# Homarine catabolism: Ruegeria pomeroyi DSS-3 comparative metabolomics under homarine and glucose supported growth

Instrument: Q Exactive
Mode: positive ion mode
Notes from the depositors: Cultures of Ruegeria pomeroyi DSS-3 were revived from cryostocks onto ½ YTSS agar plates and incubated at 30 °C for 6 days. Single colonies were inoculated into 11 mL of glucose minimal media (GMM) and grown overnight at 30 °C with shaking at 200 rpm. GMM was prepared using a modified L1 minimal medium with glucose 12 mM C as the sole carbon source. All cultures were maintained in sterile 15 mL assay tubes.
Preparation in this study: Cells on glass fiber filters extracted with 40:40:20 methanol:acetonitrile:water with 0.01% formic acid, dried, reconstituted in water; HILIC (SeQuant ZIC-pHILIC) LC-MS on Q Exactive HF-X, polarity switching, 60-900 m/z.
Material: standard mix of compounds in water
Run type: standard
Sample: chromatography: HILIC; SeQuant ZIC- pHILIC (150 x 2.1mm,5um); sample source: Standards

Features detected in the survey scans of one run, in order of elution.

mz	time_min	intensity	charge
127.1121	24.76	2.4e4	-
99.5316	24.77	6.2e4	-
267.9766	24.77	4.6e4	-
120.0447	24.77	3.2e4	-
88.0399	24.77	3.2e4	-
232.9838	24.77	3.1e4	-
150.0513	24.77	2.9e4	-
86.0735	24.77	2.9e4	-
304.2480	24.77	2.7e4	-
120.0238	24.79	9.0e4	-
112.0560	24.79	6.2e4	-
241.1547	24.79	4.7e4	-
85.0515	24.79	4.1e4	-
271.0080	24.79	2.6e4	-
175.0391	24.81	5.5e4	-
113.0461	24.81	4.4e4	-
94.5472	24.81	3.6e4	-
97.0652	24.81	3.5e4	-
222.9526	24.81	2.7e4	-
183.0877	24.81	2.1e4	-
130.9330	24.82	5.7e4	-
122.5473	24.82	3.8e4	-
129.1217	24.82	3.2e4	-
226.1803	24.82	3.2e4	-
171.0435	24.82	3.1e4	-
215.0189	24.84	3.9e4	-
123.0999	24.84	2.8e4	-
157.1225	24.84	2.5e4	-
237.0008	24.84	2.5e4	-
159.0078	24.85	5.5e4	-
108.0811	24.85	3.6e4	-
162.9291	24.85	2.8e4	-
83.0384	24.85	2.8e4	-
197.0167	24.85	2.7e4	-
140.0669	24.87	6.0e4	-
140.0170	24.87	4.9e4	-
139.0503	24.87	3.4e4	-
82.0270	24.87	3.2e4	-
150.0268	24.87	3.2e4	-
188.1282	24.87	3.1e4	-
177.0263	24.87	2.8e4	-
130.0500	24.87	2.7e4	-
98.9952	24.89	4.2e4	-
61.0514	24.89	4.1e4	-
114.5587	24.89	3.7e4	-
195.0654	24.89	3.3e4	-
176.0255	24.90	9.2e4	-
185.0234	24.90	4.1e4	-
128.9537	24.90	4.0e4	-
123.1170	24.90	2.8e4	-
82.5377	24.92	2.1e5	-
134.9990	24.92	4.3e4	-
200.0341	24.92	3.8e4	-
125.0199	24.92	3.2e4	-
414.9801	24.93	5.9e4	-
220.9197	24.93	4.0e4	-
62.9825	24.93	3.1e4	-
137.9804	24.93	2.1e4	-
120.0327	24.95	9.9e4	-
190.1075	24.95	7.1e4	-
158.1539	24.95	3.1e4	-
82.0657	24.98	2.7e5	-
92.0347	24.98	1.7e5	-
